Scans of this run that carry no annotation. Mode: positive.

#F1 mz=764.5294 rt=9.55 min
[
#1 163.1152 / 75
#2 177.1263 / 89
#3 181.1603 / 86
#4 233.1537 / 999
#5 234.1566 / 111
#6 235.1618 / 101
#7 275.1995 / 130
#8 277.1805 / 243
#9 311.2584 / 243
#10 312.2638 / 97
#11 313.2725 / 106
#12 349.2437 / 101
#13 423.3111 / 84
#14 585.4496 / 170
#15 586.4611 / 86
#16 603.4667 / 118
#17 761.5221 / 78
#18 764.5269 / 424
]

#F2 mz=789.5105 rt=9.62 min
[
#1 127.0466 / 51
#2 175.1377 / 48
#3 216.1416 / 149
#4 217.1495 / 85
#5 233.1799 / 50
#6 314.2726 / 56
#7 315.1952 / 81
#8 316.2002 / 61
#9 497.3058 / 238
#10 498.3123 / 208
#11 533.2779 / 76
#12 587.4713 / 72
#13 589.4692 / 57
#14 627.4664 / 45
#15 770.3632 / 52
#16 787.4906 / 50
#17 789.5131 / 999
]

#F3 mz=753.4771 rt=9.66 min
[
#1 160.1207 / 21
#2 216.1406 / 192
#3 217.1456 / 147
#4 218.1373 / 163
#5 219.1422 / 53
#6 313.2738 / 49
#7 537.3395 / 346
#8 538.3434 / 103
#9 539.3430 / 29
#10 563.3558 / 302
#11 564.3534 / 124
#12 565.3674 / 23
#13 587.4683 / 65
#14 588.4737 / 51
#15 589.4635 / 28
#16 749.5142 / 31
#17 750.5204 / 28
#18 753.4760 / 999
]

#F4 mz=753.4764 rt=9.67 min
[
#1 143.0824 / 19
#2 216.1419 / 153
#3 217.1441 / 96
#4 218.1383 / 130
#5 219.1427 / 25
#6 313.2708 / 21
#7 537.3383 / 332
#8 538.3422 / 89
#9 539.3403 / 17
#10 563.3549 / 311
#11 564.3561 / 124
#12 565.3637 / 35
#13 587.4605 / 26
#14 588.4656 / 22
#15 589.4670 / 19
#16 692.4656 / 17
#17 749.5242 / 36
#18 753.4780 / 999
]

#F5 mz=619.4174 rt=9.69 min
[
#1 164.1092 / 123
#2 245.9296 / 117
#3 267.9410 / 102
#4 313.2695 / 136
#5 327.2229 / 87
#6 331.9575 / 109
#7 393.9697 / 170
#8 404.2414 / 96
#9 413.9785 / 170
#10 432.2417 / 191
#11 433.2397 / 97
#12 454.3219 / 142
#13 455.9834 / 189
#14 475.9841 / 124
#15 477.9919 / 132
#16 540.0073 / 310
#17 558.0133 / 254
#18 619.4149 / 999
]

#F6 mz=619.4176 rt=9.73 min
[
#1 164.1075 / 900
#2 196.1370 / 424
#3 210.1470 / 396
#4 274.1403 / 591
#5 289.9385 / 488
#6 331.9583 / 377
#7 336.2055 / 472
#8 393.9751 / 527
#9 415.9752 / 444
#10 432.2369 / 503
#11 454.3261 / 619
#12 455.9797 / 551
#13 475.9896 / 432
#14 477.9908 / 571
#15 540.0027 / 999
#16 540.1019 / 400
#17 545.3147 / 670
#18 546.3284 / 408
]

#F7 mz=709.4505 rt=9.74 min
[
#1 141.0509 / 52
#2 196.1263 / 83
#3 216.1375 / 134
#4 218.1368 / 108
#5 493.3138 / 435
#6 494.3183 / 113
#7 519.3318 / 458
#8 519.4413 / 55
#9 520.3335 / 115
#10 706.4807 / 80
#11 709.4519 / 999
]

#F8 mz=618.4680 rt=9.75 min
[
#1 164.1068 / 999
#2 186.9601 / 290
#3 274.1414 / 260
#4 285.9489 / 338
#5 292.9177 / 226
#6 352.9464 / 312
#7 391.3035 / 237
#8 432.2331 / 600
#9 433.2345 / 304
#10 454.3292 / 304
#11 456.3212 / 293
#12 457.9864 / 279
#13 477.9881 / 321
#14 540.0089 / 321
#15 545.3281 / 762
#16 546.3207 / 352
#17 558.0151 / 324
#18 615.4711 / 329
]

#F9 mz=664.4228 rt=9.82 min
[
#1 188.0561 / 48
#2 216.1388 / 146
#3 217.1443 / 46
#4 218.1360 / 85
#5 219.1414 / 68
#6 449.2867 / 396
#7 450.2957 / 98
#8 475.3028 / 332
#9 476.2962 / 111
#10 477.3077 / 81
#11 664.4203 / 999
]

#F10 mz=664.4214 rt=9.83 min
[
#1 216.1403 / 218
#2 217.1465 / 195
#3 218.1360 / 125
#4 250.1528 / 61
#5 301.2126 / 49
#6 449.2861 / 401
#7 450.2895 / 151
#8 475.3023 / 252
#9 476.3083 / 86
#10 604.4244 / 40
#11 664.4200 / 999
]

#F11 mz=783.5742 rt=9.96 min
[
#1 121.1028 / 41
#2 159.1161 / 34
#3 171.0022 / 24
#4 285.2155 / 23
#5 301.1389 / 56
#6 302.1452 / 25
#7 307.2248 / 24
#8 313.2738 / 80
#9 393.2977 / 999
#10 394.3008 / 195
#11 395.3057 / 33
#12 413.2660 / 623
#13 413.3129 / 46
#14 414.2675 / 165
#15 415.2726 / 27
#16 604.4533 / 41
#17 609.4333 / 23
#18 679.4620 / 34
]

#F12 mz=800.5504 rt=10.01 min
[
#1 123.1178 / 29
#2 149.0229 / 26
#3 161.1293 / 34
#4 189.0143 / 27
#5 257.1927 / 28
#6 301.1397 / 70
#7 313.2723 / 150
#8 314.2755 / 40
#9 349.2370 / 29
#10 391.2816 / 55
#11 413.2662 / 999
#12 414.2685 / 224
#13 505.3243 / 21
#14 505.3886 / 31
#15 587.4730 / 26
#16 589.4783 / 55
#17 603.4648 / 38
#18 667.4608 / 20
]

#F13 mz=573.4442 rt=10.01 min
[
#1 185.1143 / 47
#2 216.1418 / 379
#3 278.1907 / 65
#4 306.2182 / 49
#5 332.2424 / 81
#6 346.2542 / 81
#7 361.2366 / 86
#8 374.2851 / 68
#9 387.2510 / 59
#10 400.3137 / 46
#11 428.3339 / 209
#12 429.3369 / 53
#13 482.3802 / 564
#14 483.3848 / 160
#15 484.3819 / 99
#16 555.4293 / 240
#17 556.4348 / 46
#18 573.4440 / 999
]

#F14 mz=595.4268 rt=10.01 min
[
#1 271.2316 / 47
#2 413.2676 / 47
#3 558.5506 / 65
#4 595.4262 / 999
]

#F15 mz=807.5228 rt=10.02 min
[
#1 301.0897 / 74
#2 313.2751 / 120
#3 314.2754 / 75
#4 373.1144 / 67
#5 413.2658 / 69
#6 414.2712 / 50
#7 463.1909 / 53
#8 497.3068 / 244
#9 498.3149 / 82
#10 569.3317 / 127
#11 597.3609 / 71
#12 677.4154 / 70
#13 719.4354 / 456
#14 720.4341 / 247
#15 721.4379 / 52
#16 789.5062 / 72
#17 805.5089 / 180
#18 807.5222 / 999
]

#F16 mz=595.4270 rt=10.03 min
[
#1 592.5363 / 23
#2 595.4257 / 999
]

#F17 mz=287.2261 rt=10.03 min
[
#1 154.0728 / 16
#2 196.1163 / 19
#3 196.9702 / 16
#4 224.1480 / 26
#5 266.2187 / 55
#6 266.7250 / 36
#7 278.1950 / 43
#8 278.2218 / 48
#9 278.7263 / 59
#10 279.1920 / 35
#11 280.1876 / 17
#12 285.2822 / 56
#13 287.2253 / 999
]

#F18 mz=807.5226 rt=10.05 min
[
#1 313.2734 / 116
#2 315.1080 / 52
#3 373.1133 / 58
#4 463.1919 / 47
#5 497.3073 / 264
#6 498.3102 / 69
#7 569.3281 / 147
#8 570.3301 / 57
#9 637.3903 / 83
#10 638.3968 / 49
#11 677.4250 / 55
#12 678.4307 / 51
#13 719.4325 / 466
#14 720.4373 / 245
#15 721.4406 / 76
#16 789.5132 / 80
#17 805.5082 / 48
#18 807.5209 / 999
]

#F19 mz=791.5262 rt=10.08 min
[
#1 105.0702 / 28
#2 127.0419 / 35
#3 216.1444 / 34
#4 239.2352 / 38
#5 295.1991 / 37
#6 313.2734 / 61
#7 314.2764 / 37
#8 317.2069 / 58
#9 475.3244 / 33
#10 497.3063 / 137
#11 498.3066 / 43
#12 499.3208 / 38
#13 535.2925 / 77
#14 536.2947 / 33
#15 591.4825 / 29
#16 611.4576 / 35
#17 789.5068 / 62
#18 791.5266 / 999
]

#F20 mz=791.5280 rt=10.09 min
[
#1 127.0392 / 39
#2 189.1319 / 30
#3 299.2037 / 24
#4 313.2724 / 71
#5 314.2732 / 27
#6 317.2100 / 60
#7 475.3320 / 58
#8 497.3066 / 241
#9 497.3672 / 22
#10 498.3113 / 79
#11 498.3933 / 27
#12 535.2837 / 130
#13 536.2906 / 28
#14 589.4743 / 26
#15 590.4824 / 58
#16 591.4822 / 32
#17 789.5067 / 71
#18 791.5264 / 999
]

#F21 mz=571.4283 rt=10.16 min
[
#1 136.1327 / 37
#2 278.1989 / 69
#3 320.2352 / 70
#4 321.2481 / 45
#5 348.2341 / 53
#6 349.2404 / 35
#7 373.2712 / 34
#8 376.2648 / 51
#9 432.3304 / 60
#10 444.3277 / 85
#11 445.3347 / 89
#12 480.3565 / 46
#13 498.3753 / 505
#14 499.3796 / 204
#15 500.3780 / 60
#16 529.4207 / 41
#17 571.4288 / 999
]

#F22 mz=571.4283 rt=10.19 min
[
#1 172.0958 / 78
#2 264.1855 / 51
#3 278.1919 / 63
#4 299.2242 / 58
#5 320.2419 / 53
#6 328.2857 / 66
#7 337.1012 / 76
#8 348.2318 / 95
#9 351.2496 / 59
#10 376.2686 / 78
#11 428.3370 / 79
#12 444.3297 / 242
#13 445.3264 / 55
#14 498.3730 / 404
#15 499.3777 / 182
#16 500.3822 / 62
#17 529.4227 / 83
#18 571.4283 / 999
]

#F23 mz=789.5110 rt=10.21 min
[
#1 145.0528 / 41
#2 159.1194 / 41
#3 161.0930 / 35
#4 177.1291 / 36
#5 231.1599 / 48
#6 235.2009 / 41
#7 313.2749 / 89
#8 314.2753 / 81
#9 315.1914 / 290
#10 316.1969 / 51
#11 423.3614 / 35
#12 497.3064 / 203
#13 498.3098 / 68
#14 533.2665 / 119
#15 563.3771 / 37
#16 589.4792 / 89
#17 787.5201 / 37
#18 789.5112 / 999
]

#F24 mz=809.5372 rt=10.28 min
[
#1 227.0555 / 92
#2 301.0885 / 130
#3 313.2734 / 149
#4 314.2763 / 157
#5 373.1101 / 80
#6 383.1283 / 83
#7 429.1693 / 79
#8 443.1841 / 85
#9 497.3075 / 393
#10 498.3075 / 110
#11 569.3283 / 200
#12 639.3710 / 713
#13 640.3751 / 340
#14 641.3820 / 106
#15 721.4487 / 414
#16 722.4530 / 143
#17 807.5206 / 775
#18 809.5383 / 999
]

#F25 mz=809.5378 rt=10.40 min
[
#1 186.1238 / 157
#2 313.2701 / 166
#3 314.2764 / 154
#4 425.1790 / 187
#5 475.3203 / 136
#6 497.3085 / 448
#7 498.3121 / 197
#8 569.3237 / 143
#9 570.3342 / 136
#10 639.3740 / 195
#11 640.3785 / 130
#12 679.3993 / 249
#13 681.4175 / 999
#14 682.4204 / 432
#15 683.4265 / 180
#16 789.5149 / 119
#17 807.5238 / 761
#18 809.5365 / 994
]

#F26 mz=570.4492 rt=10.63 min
[
#1 152.0339 / 54
#2 570.4501 / 999
]

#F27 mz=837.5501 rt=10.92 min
[
#1 117.0908 / 71
#2 143.1040 / 86
#3 175.1315 / 56
#4 179.1105 / 60
#5 237.1532 / 56
#6 244.1609 / 81
#7 391.3339 / 138
#8 491.3142 / 98
#9 505.3318 / 57
#10 533.3449 / 64
#11 550.3904 / 60
#12 621.4154 / 70
#13 634.4493 / 83
#14 665.4388 / 120
#15 723.4883 / 81
#16 795.5457 / 59
#17 835.5618 / 61
#18 837.5493 / 999
]

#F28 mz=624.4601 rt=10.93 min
[
#1 206.9735 / 76
#2 297.2809 / 57
#3 393.9714 / 60
#4 540.0068 / 97
#5 621.4277 / 169
#6 622.0274 / 410
#7 622.4341 / 201
#8 624.4584 / 999
]

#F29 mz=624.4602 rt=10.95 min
[
#1 269.9345 / 83
#2 351.9691 / 101
#3 393.9706 / 77
#4 476.9857 / 118
#5 477.9897 / 83
#6 540.0010 / 67
#7 541.0156 / 57
#8 621.4319 / 254
#9 621.9583 / 101
#10 622.0313 / 760
#11 622.4362 / 212
#12 624.4582 / 999
]

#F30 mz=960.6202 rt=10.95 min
[
#1 115.0764 / 74
#2 147.1004 / 89
#3 162.1217 / 48
#4 549.2806 / 64
#5 607.3978 / 55
#6 623.4547 / 63
#7 958.6416 / 74
#8 960.6176 / 999
]

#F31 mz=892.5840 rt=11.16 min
[
#1 219.1608 / 61
#2 531.2415 / 91
#3 532.2381 / 105
#4 549.2465 / 88
#5 550.2807 / 66
#6 559.2323 / 61
#7 591.2632 / 162
#8 592.2602 / 139
#9 593.2639 / 176
#10 609.2672 / 63
#11 610.2719 / 60
#12 611.2740 / 62
#13 621.4117 / 59
#14 888.5725 / 210
#15 889.5674 / 162
#16 889.6823 / 62
#17 890.5773 / 999
#18 892.5822 / 212
]

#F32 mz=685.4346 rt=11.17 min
[
#1 665.4547 / 32
#2 685.4346 / 999
]

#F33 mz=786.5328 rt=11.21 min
[
#1 123.0928 / 103
#2 124.0862 / 999
#3 125.0837 / 107
#4 495.2648 / 46
#5 496.3395 / 51
#6 504.3196 / 60
#7 563.3699 / 44
#8 621.4182 / 44
#9 663.4673 / 54
#10 784.6664 / 40
]

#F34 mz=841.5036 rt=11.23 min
[
#1 115.0751 / 52
#2 175.1315 / 59
#3 179.1155 / 103
#4 321.2314 / 52
#5 475.3199 / 60
#6 491.3148 / 54
#7 497.3070 / 125
#8 498.3110 / 58
#9 505.3433 / 54
#10 517.2813 / 126
#11 605.4026 / 63
#12 607.4068 / 57
#13 679.4550 / 75
#14 773.5165 / 999
#15 774.5201 / 333
#16 775.5240 / 139
#17 776.5296 / 100
#18 796.4907 / 53
]

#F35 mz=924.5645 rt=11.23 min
[
#1 117.0891 / 48
#2 157.0974 / 51
#3 173.1139 / 77
#4 210.1545 / 43
#5 233.1745 / 39
#6 324.2919 / 65
#7 365.7683 / 73
#8 481.8060 / 61
#9 555.2490 / 42
#10 556.2405 / 51
#11 573.2458 / 55
#12 575.3840 / 41
#13 633.4191 / 57
#14 709.4750 / 46
#15 773.5070 / 62
#16 920.5795 / 91
#17 921.9981 / 52
#18 924.5623 / 999
]

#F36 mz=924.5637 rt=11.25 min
[
#1 115.0772 / 53
#2 157.1240 / 70
#3 173.1147 / 50
#4 208.1354 / 37
#5 535.3569 / 44
#6 549.3585 / 35
#7 555.2289 / 54
#8 557.2474 / 36
#9 607.4091 / 51
#10 613.4130 / 37
#11 665.4573 / 41
#12 753.4910 / 41
#13 767.5139 / 43
#14 773.5172 / 61
#15 913.6119 / 41
#16 921.6265 / 45
#17 922.6093 / 44
#18 924.5623 / 999
]

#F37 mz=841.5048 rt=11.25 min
[
#1 117.0924 / 54
#2 157.1024 / 53
#3 186.1187 / 60
#4 233.1751 / 56
#5 301.2087 / 53
#6 313.2740 / 75
#7 497.3118 / 76
#8 498.3100 / 50
#9 511.3323 / 54
#10 517.2806 / 106
#11 563.3749 / 66
#12 679.4530 / 59
#13 709.4664 / 70
#14 773.5179 / 999
#15 774.5219 / 324
#16 774.6194 / 58
#17 775.5256 / 119
#18 825.5485 / 52
]

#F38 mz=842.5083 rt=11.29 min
[
#1 117.0905 / 63
#2 157.1053 / 68
#3 460.3136 / 75
#4 460.8042 / 63
#5 495.2914 / 91
#6 496.2924 / 87
#7 497.3074 / 83
#8 498.3105 / 71
#9 607.3981 / 71
#10 621.4131 / 93
#11 665.4421 / 74
#12 737.4953 / 63
#13 773.5198 / 999
#14 774.5240 / 291
#15 774.6727 / 72
#16 775.5211 / 144
#17 781.5292 / 63
#18 825.5529 / 73
]

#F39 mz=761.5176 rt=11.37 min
[
#1 117.0915 / 67
#2 145.0495 / 94
#3 175.1304 / 63
#4 257.2466 / 54
#5 313.2750 / 155
#6 314.2769 / 92
#7 321.2415 / 72
#8 483.2982 / 65
#9 497.3102 / 156
#10 505.2799 / 81
#11 506.2848 / 59
#12 680.4472 / 83
#13 759.5737 / 59
#14 761.5190 / 999
]

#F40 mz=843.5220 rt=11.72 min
[
#1 186.1216 / 59
#2 313.2684 / 57
#3 323.1955 / 57
#4 324.2031 / 65
#5 490.2782 / 45
#6 497.3094 / 240
#7 498.3112 / 70
#8 519.2944 / 115
#9 598.8821 / 46
#10 679.4561 / 85
#11 774.5298 / 52
#12 775.5330 / 999
#13 776.5367 / 517
#14 776.6497 / 58
#15 777.5424 / 217
#16 797.5075 / 55
#17 826.5543 / 47
#18 843.5200 / 49
]

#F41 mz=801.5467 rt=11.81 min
[
#1 115.0756 / 54
#2 313.1905 / 57
#3 313.2739 / 87
#4 447.2841 / 58
#5 497.3077 / 241
#6 498.3064 / 107
#7 545.3079 / 97
#8 546.3101 / 71
#9 563.3845 / 70
#10 593.3934 / 57
#11 679.4634 / 80
#12 680.4789 / 60
#13 709.4513 / 82
#14 723.4837 / 53
#15 767.5051 / 67
#16 781.5154 / 72
#17 782.5350 / 56
#18 801.5487 / 999
]

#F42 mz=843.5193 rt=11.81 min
[
#1 295.1963 / 105
#2 497.3054 / 229
#3 519.2936 / 86
#4 532.2382 / 58
#5 563.3876 / 56
#6 608.4150 / 60
#7 679.4763 / 78
#8 773.5307 / 65
#9 774.5217 / 99
#10 775.5338 / 999
#11 776.5375 / 440
#12 777.5420 / 190
#13 781.5214 / 103
#14 797.5185 / 74
#15 798.5160 / 64
#16 825.5566 / 55
#17 839.5768 / 85
#18 840.5750 / 68
]

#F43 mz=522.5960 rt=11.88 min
[
#1 172.0941 / 45
#2 522.5948 / 999
]

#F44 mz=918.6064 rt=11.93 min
[
#1 522.2689 / 31
#2 549.2880 / 95
#3 551.2641 / 105
#4 552.2690 / 96
#5 553.2747 / 62
#6 564.2452 / 45
#7 568.2960 / 40
#8 579.2554 / 70
#9 580.2598 / 73
#10 607.2556 / 55
#11 639.2766 / 157
#12 640.2807 / 42
#13 641.2808 / 49
#14 645.2616 / 44
#15 767.4962 / 36
#16 915.5674 / 32
#17 916.5748 / 33
#18 918.6108 / 999
]

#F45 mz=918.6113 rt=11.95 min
[
#1 158.9659 / 15
#2 504.2438 / 12
#3 521.2484 / 18
#4 549.2864 / 49
#5 550.2831 / 24
#6 551.2652 / 33
#7 552.2709 / 47
#8 553.2715 / 11
#9 559.2361 / 14
#10 565.2494 / 14
#11 567.2943 / 39
#12 568.2963 / 20
#13 579.2604 / 27
#14 580.2717 / 12
#15 639.2799 / 21
#16 640.2798 / 15
#17 723.4596 / 11
#18 918.6127 / 999
]

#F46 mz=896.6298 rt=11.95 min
[
#1 172.1092 / 81
#2 196.1344 / 96
#3 210.1498 / 616
#4 211.1511 / 161
#5 214.1436 / 128
#6 324.3244 / 105
#7 341.2437 / 120
#8 352.3199 / 711
#9 353.3260 / 176
#10 452.3721 / 518
#11 453.3763 / 120
#12 565.4557 / 210
#13 566.4604 / 135
#14 591.2612 / 92
#15 692.5574 / 999
#16 693.5606 / 322
#17 694.5646 / 148
#18 896.6255 / 98
]

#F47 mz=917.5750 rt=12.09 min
[
#1 519.2450 / 79
#2 534.2616 / 72
#3 551.2646 / 909
#4 551.3477 / 72
#5 552.2712 / 429
#6 553.2754 / 147
#7 579.2590 / 66
#8 580.2655 / 72
#9 593.4034 / 64
#10 606.2560 / 76
#11 607.2535 / 115
#12 639.2798 / 314
#13 640.2866 / 129
#14 722.9724 / 78
#15 830.5648 / 71
#16 831.5665 / 122
#17 914.6015 / 67
#18 917.5781 / 999
]

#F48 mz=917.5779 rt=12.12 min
[
#1 535.2649 / 90
#2 551.2639 / 999
#3 552.2680 / 549
#4 553.2750 / 223
#5 554.2790 / 67
#6 579.2577 / 160
#7 591.2468 / 79
#8 607.2522 / 72
#9 608.2647 / 88
#10 609.2911 / 67
#11 639.2733 / 245
#12 640.2828 / 96
#13 726.5195 / 107
#14 782.5272 / 92
#15 790.5416 / 71
#16 830.5660 / 86
#17 915.5469 / 79
#18 917.5806 / 908
]

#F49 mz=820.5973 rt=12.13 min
[
#1 495.2903 / 133
#2 497.3125 / 174
#3 751.5320 / 732
#4 752.5347 / 231
#5 753.5368 / 169
#6 773.5083 / 133
#7 781.5434 / 112
#8 817.5660 / 115
#9 818.5451 / 111
#10 820.6001 / 999
]

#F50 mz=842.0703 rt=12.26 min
[
#1 161.1201 / 59
#2 277.2158 / 97
#3 309.2793 / 611
#4 310.2868 / 142
#5 447.2970 / 60
#6 491.3210 / 64
#7 563.3745 / 72
#8 607.3928 / 84
#9 620.4080 / 60
#10 621.4113 / 67
#11 665.4449 / 57
#12 680.4611 / 70
#13 723.4902 / 95
#14 775.5297 / 189
#15 776.5380 / 93
#16 777.5475 / 999
#17 777.6556 / 83
#18 778.5520 / 349
]

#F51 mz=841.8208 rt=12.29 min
[
#1 165.0993 / 37
#2 237.1562 / 56
#3 277.2170 / 57
#4 309.2772 / 148
#5 310.2793 / 98
#6 447.2947 / 53
#7 498.3018 / 48
#8 518.3494 / 48
#9 539.8664 / 49
#10 593.3882 / 42
#11 607.4005 / 44
#12 651.4226 / 51
#13 767.5238 / 40
#14 775.5308 / 79
#15 777.5477 / 999
#16 778.5526 / 332
#17 799.5291 / 57
#18 800.5363 / 59
]

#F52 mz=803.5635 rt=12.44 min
[
#1 109.0994 / 65
#2 117.0900 / 93
#3 185.0428 / 58
#4 215.1459 / 76
#5 313.2000 / 65
#6 314.2704 / 59
#7 389.2615 / 63
#8 431.2775 / 58
#9 447.2990 / 87
#10 497.3085 / 259
#11 498.3109 / 112
#12 547.3235 / 99
#13 563.3784 / 89
#14 607.4080 / 62
#15 621.4089 / 59
#16 723.4923 / 76
#17 737.4995 / 64
#18 803.5601 / 999
]

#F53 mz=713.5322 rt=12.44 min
[
#1 510.3244 / 73
#2 544.3766 / 46
#3 651.4208 / 66
#4 665.4434 / 58
#5 711.4286 / 46
#6 713.5300 / 999
]

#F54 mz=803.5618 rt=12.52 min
[
#1 145.0493 / 53
#2 175.1337 / 56
#3 299.1820 / 52
#4 447.2870 / 47
#5 497.3120 / 83
#6 498.3106 / 54
#7 504.3301 / 73
#8 505.3355 / 76
#9 591.3790 / 62
#10 665.4523 / 43
#11 679.4510 / 68
#12 720.4724 / 44
#13 721.4711 / 66
#14 737.5090 / 49
#15 799.6200 / 71
#16 801.0235 / 52
#17 802.0345 / 68
#18 803.5628 / 999
]

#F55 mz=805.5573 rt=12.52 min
[
#1 115.0744 / 52
#2 173.1115 / 48
#3 226.9586 / 47
#4 283.2634 / 191
#5 284.2669 / 66
#6 387.2317 / 64
#7 482.8069 / 59
#8 497.3082 / 136
#9 498.3112 / 97
#10 547.3275 / 66
#11 548.3057 / 70
#12 569.3956 / 52
#13 591.3832 / 74
#14 598.4064 / 48
#15 605.9071 / 46
#16 679.4481 / 65
#17 803.5634 / 999
#18 803.8085 / 70
]

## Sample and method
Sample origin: Cyanobacteria
Mass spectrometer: maXis
Study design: A library of fractions from cyanobacterial collections was profiled by LC-MS/MS for natural product discovery on plates 32, 33 and 34. Runs are fractions of different collections plus solvent blanks; no experimental groups are compared.
Data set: Cyanobacteria Plate 32 33 34
Keywords: cyanobacterial extracts
